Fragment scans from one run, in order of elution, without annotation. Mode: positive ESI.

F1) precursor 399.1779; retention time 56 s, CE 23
Peak m/z | relative abundance
75.0495 | 23
93.9370 | 22
293.8268 | 21
399.1777 | 999

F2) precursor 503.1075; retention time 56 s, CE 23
Peak m/z | relative abundance
110.0387 | 222
157.1150 | 236
167.0560 | 273
281.0520 | 396
283.1935 | 233
299.0616 | 999
407.3080 | 223
415.0368 | 986

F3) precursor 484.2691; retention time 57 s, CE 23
Peak m/z | relative abundance
150.9149 | 355
223.7479 | 382
369.2850 | 416
484.2747 | 999

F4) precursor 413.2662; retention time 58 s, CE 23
Peak m/z | relative abundance
53.0237 | 130
158.0321 | 130
177.8661 | 165
307.8443 | 165
364.8001 | 138
368.6746 | 130
413.2664 | 999

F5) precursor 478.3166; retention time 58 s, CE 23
Peak m/z | relative abundance
55.1173 | 855
79.2322 | 864
90.1396 | 999
117.4485 | 896
124.1450 | 980
194.3865 | 991

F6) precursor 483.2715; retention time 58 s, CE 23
Peak m/z | relative abundance
186.9743 | 136
195.2088 | 104
199.8407 | 136
476.7514 | 128
483.2722 | 999

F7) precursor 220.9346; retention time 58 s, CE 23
Peak m/z | relative abundance
90.9768 | 999
133.1326 | 289
134.0540 | 215

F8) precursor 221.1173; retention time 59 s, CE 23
Peak m/z | relative abundance
54.9994 | 89
88.9580 | 79
90.9766 | 272
202.0656 | 142
217.7468 | 86
221.1171 | 999

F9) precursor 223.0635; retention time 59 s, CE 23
Peak m/z | relative abundance
52.0656 | 130
66.9354 | 146
172.8361 | 140
223.0642 | 999

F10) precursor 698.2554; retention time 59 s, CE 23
Peak m/z | relative abundance
80.9480 | 999
88.9786 | 866
135.8964 | 791
175.9384 | 695
214.0229 | 728
344.6787 | 732
643.2822 | 749

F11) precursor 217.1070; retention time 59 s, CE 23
Peak m/z | relative abundance
54.9682 | 192
80.0461 | 231
86.0127 | 217
121.0904 | 211
137.0263 | 209
155.0705 | 258
177.1663 | 191
217.1065 | 999

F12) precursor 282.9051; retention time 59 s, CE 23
Peak m/z | relative abundance
51.8740 | 889
58.3422 | 999
61.6916 | 877
150.2777 | 874
269.2109 | 842

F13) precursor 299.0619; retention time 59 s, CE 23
Peak m/z | relative abundance
61.9238 | 422
86.0001 | 461
105.1045 | 452
167.2108 | 420
225.1268 | 498
299.0616 | 999

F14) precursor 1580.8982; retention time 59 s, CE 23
Peak m/z | relative abundance
202.0889 | 999
288.4415 | 702
414.5945 | 530
512.1634 | 621
1014.0523 | 650

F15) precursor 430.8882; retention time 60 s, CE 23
Peak m/z | relative abundance
56.9206 | 361
148.8590 | 311
162.9957 | 336
317.9705 | 360
360.0274 | 580
361.0259 | 999

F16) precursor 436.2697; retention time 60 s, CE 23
Peak m/z | relative abundance
61.9184 | 881
143.8989 | 856
185.9830 | 999
209.7856 | 974
220.1060 | 848
293.1571 | 879
434.7406 | 966

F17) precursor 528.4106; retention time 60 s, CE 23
Peak m/z | relative abundance
62.9068 | 974
77.9986 | 966
79.9635 | 999
226.1873 | 846
263.7998 | 879
266.1273 | 962
484.7274 | 931

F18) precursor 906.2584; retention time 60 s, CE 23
Peak m/z | relative abundance
153.1738 | 409
262.7737 | 442
268.2986 | 447
397.8356 | 496
429.0900 | 999
559.0497 | 467
662.3457 | 511
825.5140 | 488

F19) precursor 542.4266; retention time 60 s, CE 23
Peak m/z | relative abundance
92.0810 | 603
202.0657 | 999
444.4705 | 696
462.3627 | 659
527.6276 | 570

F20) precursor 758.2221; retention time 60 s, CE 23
Peak m/z | relative abundance
88.9781 | 63
149.0447 | 134
167.0556 | 120
221.0849 | 166
225.0430 | 140
239.0945 | 251
281.0507 | 368
295.1038 | 97
299.0614 | 999
341.0182 | 72
355.0700 | 397
359.0280 | 343
415.0363 | 366
429.0882 | 658
503.1071 | 529
630.8231 | 50
641.5315 | 46
682.3247 | 46
758.2200 | 84

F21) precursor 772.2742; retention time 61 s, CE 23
Peak m/z | relative abundance
88.9786 | 497
136.0533 | 432
161.1501 | 478
183.1340 | 458
201.0208 | 433
202.0886 | 999
369.1234 | 598
387.0387 | 537
501.5598 | 475
752.6712 | 487
758.9950 | 516

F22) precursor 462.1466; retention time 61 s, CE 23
Peak m/z | relative abundance
66.7897 | 902
79.7047 | 838
92.4554 | 999
184.7953 | 812
185.9074 | 880
202.3198 | 999
295.8940 | 828

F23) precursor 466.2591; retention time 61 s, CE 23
Peak m/z | relative abundance
77.0807 | 746
92.9204 | 751
131.8960 | 696
190.9048 | 746
224.1392 | 999
277.2777 | 862
288.7531 | 757

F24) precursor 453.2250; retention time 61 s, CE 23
Peak m/z | relative abundance
112.0115 | 251
162.0069 | 278
196.9443 | 262
202.0658 | 369
308.3561 | 251
309.3620 | 298
404.8010 | 277
453.2251 | 999

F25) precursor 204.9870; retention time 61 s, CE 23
Peak m/z | relative abundance
88.9780 | 156
204.9868 | 999

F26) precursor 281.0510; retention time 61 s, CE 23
Peak m/z | relative abundance
185.7798 | 402
185.9868 | 456
202.0656 | 713
281.0514 | 999

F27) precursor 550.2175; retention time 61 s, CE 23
Peak m/z | relative abundance
67.5224 | 835
70.5831 | 766
75.4451 | 848
80.6736 | 979
85.9657 | 999
86.8485 | 812
100.6062 | 847
104.1306 | 776
126.6533 | 849
131.2560 | 984
139.1440 | 832
170.3453 | 988

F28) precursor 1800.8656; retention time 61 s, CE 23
Peak m/z | relative abundance
159.2145 | 828
168.1948 | 794
259.2843 | 767
323.0858 | 748
478.7466 | 999
494.3425 | 819
620.4788 | 780
1000.7938 | 812
1777.4263 | 915

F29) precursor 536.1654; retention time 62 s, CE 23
Peak m/z | relative abundance
61.9529 | 223
93.0936 | 226
106.1032 | 193
130.8585 | 181
254.3204 | 241
281.0508 | 384
299.0620 | 999
415.0373 | 359
503.1072 | 284

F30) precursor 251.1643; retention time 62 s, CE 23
Peak m/z | relative abundance
135.0804 | 634
251.1644 | 999

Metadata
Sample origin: Homo sapiens
MS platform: Thermo Orbitrap Exploris 240
Study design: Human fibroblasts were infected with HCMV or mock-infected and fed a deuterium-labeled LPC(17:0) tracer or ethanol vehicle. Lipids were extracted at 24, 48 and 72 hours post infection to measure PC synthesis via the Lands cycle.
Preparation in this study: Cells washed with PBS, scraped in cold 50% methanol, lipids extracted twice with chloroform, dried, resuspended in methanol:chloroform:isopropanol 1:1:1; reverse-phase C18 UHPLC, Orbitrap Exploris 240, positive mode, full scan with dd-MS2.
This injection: time: 48 hours post infection; strain: HFF-hTERT fibroblasts; treatment: HCMV infection (TB40/E-GFP); material: cultured fibroblast cells
Study: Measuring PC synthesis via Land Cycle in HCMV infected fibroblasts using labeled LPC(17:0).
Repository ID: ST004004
